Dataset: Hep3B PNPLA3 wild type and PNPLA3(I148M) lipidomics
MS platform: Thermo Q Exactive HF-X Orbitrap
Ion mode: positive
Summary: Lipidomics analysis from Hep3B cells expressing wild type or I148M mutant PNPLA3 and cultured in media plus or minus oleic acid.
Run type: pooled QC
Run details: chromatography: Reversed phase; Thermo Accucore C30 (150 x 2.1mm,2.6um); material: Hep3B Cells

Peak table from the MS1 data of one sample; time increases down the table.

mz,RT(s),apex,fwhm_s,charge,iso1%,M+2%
859.7146,1262,3.2e6,4,1,63,-
666.6567,1262,2.1e6,18,-,-,-
729.6582,1262,2.1e6,17,-,-,-
482.4047,1262,1.4e6,16,-,-,-
1027.8085,1262,1.3e6,4,-,-,-
1051.9154,1262,1.3e6,6,-,-,-
630.6181,1262,1.3e6,4,-,-,-
732.5501,1262,1.0e6,5,-,-,-
338.3412,1262,8.9e5,5,-,-,-
683.6076,1263,4.7e6,56,-,-,-
723.6007,1263,4.4e6,16,-,-,-
1001.7925,1263,3.4e6,5,-,-,-
1036.8893,1263,3.1e6,5,1,82,-
760.5824,1263,1.6e6,16,-,-,-
526.4308,1263,1.5e6,18,-,-,-
419.3149,1263,1.4e6,16,-,-,-
747.6622,1263,1.0e6,4,-,-,-
1059.9131,1263,1.0e6,4,-,-,-
1027.9112,1263,8.8e5,5,-,-,-
742.6485,1264,6.4e6,4,-,-,-
994.8787,1264,3.0e6,4,1,86,-
826.7771,1264,2.3e6,3,-,-,-
1752.6013,1264,1.7e6,5,-,-,-
1894.6833,1265,4.7e6,4,1,68,-
951.7760,1266,7.7e6,4,1,66,28
972.8936,1266,5.8e6,5,1,51,-
971.8783,1267,5.1e6,5,-,-,-
1848.6170,1267,4.8e6,4,1,170,102
1867.6639,1267,4.4e6,4,1,135,96
204.8471,1267,4.0e6,4,-,-,-
939.2110,1268,7.8e6,4,-,-,-
922.5954,1268,7.6e6,4,-,-,-
204.9587,1268,5.6e6,4,-,-,-
214.3812,1268,5.6e6,11,-,-,-
923.5854,1268,5.3e6,4,-,-,-
940.2265,1268,5.1e6,4,-,-,-
232.7071,1268,3.7e6,5,-,-,-
232.7142,1268,3.6e6,5,-,-,-
205.0702,1268,3.4e6,4,-,-,-
913.8187,1268,3.1e6,4,1,73,-
204.9646,1268,3.0e6,4,-,-,-
204.8530,1268,2.7e6,4,-,-,-
232.9648,1268,2.6e6,4,-,-,-
232.9581,1268,2.5e6,5,-,-,-
202.0680,1269,5.8e6,4,-,-,-
201.9567,1269,3.8e6,4,-,-,-
202.0738,1269,3.6e6,4,-,-,-
202.1796,1269,3.6e6,4,-,-,-
1823.6053,1269,5.9e6,4,1,62,-
887.8051,1269,2.7e6,5,-,-,-
1842.6489,1269,1.8e6,7,-,-,-
896.9231,1270,7.0e6,5,-,-,-
912.8426,1270,6.5e6,5,-,-,-
1797.5914,1270,6.1e6,4,1,56,-
945.8634,1270,5.1e6,6,-,-,-
897.9150,1270,3.9e6,5,-,-,-
913.8626,1270,3.8e6,4,-,-,-
226.4544,1270,2.6e6,5,-,-,-
214.3776,1271,5.3e6,12,-,-,-
925.7632,1271,4.4e6,5,1,62,-
226.2034,1271,3.5e6,5,-,-,-
226.2101,1271,2.8e6,6,-,-,-
1771.5672,1272,6.2e6,4,-,-,-
871.2468,1272,2.8e6,7,-,-,-
614.4831,1272,1.7e6,38,-,-,-
899.7439,1273,4.7e6,6,-,-,-
886.4860,1273,3.1e6,7,-,-,-
219.7063,1273,2.8e6,6,-,-,-
872.2377,1273,2.6e6,6,-,-,-
219.9507,1273,2.0e6,6,-,-,-
302.7901,1273,1.9e6,13,-,-,-
1744.5489,1274,4.0e6,3,1,107,93
1503.3911,1274,3.7e6,6,-,-,-
219.6997,1274,3.6e6,5,-,-,-
640.6025,1274,2.7e6,8,-,-,-
1719.5440,1275,5.6e6,5,-,-,-
1527.3989,1275,2.1e6,7,-,-,-
1475.3692,1276,2.5e6,4,1,119,-
274.2736,1276,2.4e6,59,-,-,-
700.6064,1276,2.0e6,24,-,-,-
213.2021,1276,1.8e6,5,-,-,-
1781.6422,1276,1.1e6,6,-,-,-
1501.3851,1277,6.8e6,6,1,103,-
873.7301,1277,6.2e6,5,1,57,-
845.5693,1277,3.9e6,5,-,-,-
860.1251,1277,3.7e6,4,-,-,-
213.1961,1277,2.2e6,5,-,-,-
1753.6130,1277,1.8e6,3,1,118,-
1728.6038,1277,1.3e6,4,-,-,-
496.4204,1277,1.1e6,32,-,-,-
1315.2013,1278,6.5e6,5,1,119,52
994.8789,1278,2.7e6,5,1,65,-
935.8017,1278,2.5e6,10,1,83,-
1528.4033,1278,2.4e6,6,1,70,-
641.6028,1278,1.2e6,5,-,-,-
608.5685,1278,1.1e6,4,-,-,-
1237.1542,1279,4.6e6,4,1,90,52
1859.7224,1279,3.0e6,4,1,127,-
1834.7127,1279,2.6e6,4,1,44,-
671.5733,1279,2.4e6,4,1,64,-
1268.1286,1279,1.5e6,6,1,72,-
201.1636,1279,9.0e5,4,-,-,-
246.1010,1279,8.6e5,15,-,-,-
1807.6925,1279,7.0e6,4,1,143,95
1341.2188,1279,4.2e6,5,1,82,53
614.5867,1279,4.0e6,4,-,-,-
663.4529,1279,3.8e6,17,1,51,-
1194.1115,1279,3.0e6,4,1,86,-
257.2260,1279,2.0e6,4,-,-,-
1886.7429,1279,2.0e6,8,1,84,-
243.2106,1279,1.9e6,6,-,-,-
259.2418,1279,1.9e6,4,-,-,-
287.2728,1279,1.8e6,5,-,-,-
215.1793,1279,1.8e6,5,-,-,-
877.8051,1279,1.6e6,14,-,-,-
1013.8481,1279,1.5e6,12,-,-,-
229.1949,1279,1.2e6,4,-,-,-
273.2573,1279,1.1e6,4,-,-,-
233.2260,1279,9.9e5,4,-,-,-
925.7606,1279,9.1e5,4,-,-,-
219.2104,1279,7.3e5,5,-,-,-
911.7943,1279,6.6e5,4,-,-,-
285.2421,1279,5.8e5,12,-,-,-
949.8183,1280,4.6e6,5,1,65,23
968.8637,1280,4.1e6,6,1,70,-
697.5892,1280,2.8e6,4,1,37,-
987.8320,1280,2.6e6,7,1,65,29
916.8318,1280,2.5e6,6,1,79,-
680.4802,1280,1.9e6,6,1,41,-
1000.8920,1280,1.7e6,10,1,68,-
367.3356,1280,1.3e6,5,-,-,-
824.7679,1280,1.0e6,6,1,56,-
273.1844,1280,8.4e5,5,-,-,-
971.8814,1281,6.0e6,13,-,-,-
645.5810,1281,2.4e6,5,1,37,-
383.3668,1281,2.1e6,4,1,37,-
954.8472,1281,1.8e6,5,-,-,-
965.7930,1281,1.3e6,4,1,73,-
850.7840,1281,1.1e6,15,-,-,-
403.2323,1281,7.9e5,10,-,-,-
256.2631,1281,7.8e5,15,-,-,-
1003.8083,1281,7.5e5,4,-,-,-
727.6374,1281,6.6e5,4,-,-,-
977.7935,1281,6.4e5,6,-,-,-
822.7551,1281,5.7e5,7,-,-,-
723.6013,1282,6.0e6,14,-,-,-
871.7726,1282,2.4e6,6,-,-,-
961.8174,1282,2.4e6,8,1,69,-
383.3305,1282,1.7e6,5,-,-,-
617.5500,1282,1.3e6,7,1,37,-
1303.2010,1282,9.9e5,9,1,76,-
1567.4313,1282,9.2e5,9,-,-,-
1846.6824,1282,8.3e5,4,-,-,-
1857.6797,1282,7.8e5,4,-,-,-
890.8164,1283,4.2e6,5,1,73,-
939.7776,1283,4.2e6,6,1,74,26
1367.2340,1283,2.2e6,7,1,105,54
1819.6634,1283,1.5e6,5,1,164,-
589.5550,1283,1.1e6,4,-,-,-
1619.4625,1283,1.0e6,5,1,127,-
743.6776,1283,9.5e5,8,-,-,-
537.5351,1283,8.6e5,10,-,-,-
927.0440,1283,8.3e5,7,-,-,-
910.7574,1283,7.1e5,5,-,-,-
229.7079,1283,6.7e5,5,-,-,-
1011.8374,1283,6.2e5,6,-,-,-
1831.6629,1283,6.1e5,6,-,-,-
911.7495,1283,5.8e5,5,-,-,-
930.7921,1283,5.7e5,5,-,-,-
229.7143,1283,5.7e5,4,-,-,-
974.8731,1284,5.6e6,5,1,59,26
862.8211,1284,4.3e6,5,1,65,-
1393.2505,1284,1.5e6,5,1,122,68
1593.4463,1284,1.3e6,5,1,108,-
1420.2668,1284,1.3e6,4,1,60,-
1005.8570,1284,7.6e5,12,-,-,-
211.1326,1284,7.2e5,12,-,-,-
674.6184,1284,6.0e5,10,-,-,-
619.5654,1285,6.0e6,6,1,51,11
1794.6492,1285,3.1e6,5,1,66,19
902.8173,1285,2.6e6,22,-,-,-
942.8477,1285,2.3e6,5,1,65,-
864.7970,1285,1.9e6,5,1,59,-
1568.4368,1285,9.8e5,7,-,-,-
739.5749,1285,8.6e5,8,-,-,-
1065.9266,1285,5.7e5,9,-,-,-
970.8787,1286,7.2e6,12,-,-,-
948.8573,1286,6.9e6,5,1,69,21
913.7615,1286,5.0e6,5,1,64,25
591.5343,1286,4.2e6,8,1,52,-
996.8947,1286,2.8e6,8,-,-,-
1767.6312,1286,2.4e6,5,1,112,75
876.8007,1286,2.3e6,20,-,-,-
704.6304,1286,1.4e6,22,-,-,-
885.0870,1286,1.4e6,5,-,-,-
760.5831,1286,1.3e6,12,1,43,-
234.0970,1286,1.1e6,12,-,-,-
901.6989,1286,8.7e5,4,-,-,-
1039.8656,1286,8.6e5,6,1,92,-
615.4866,1286,7.4e5,11,-,-,-
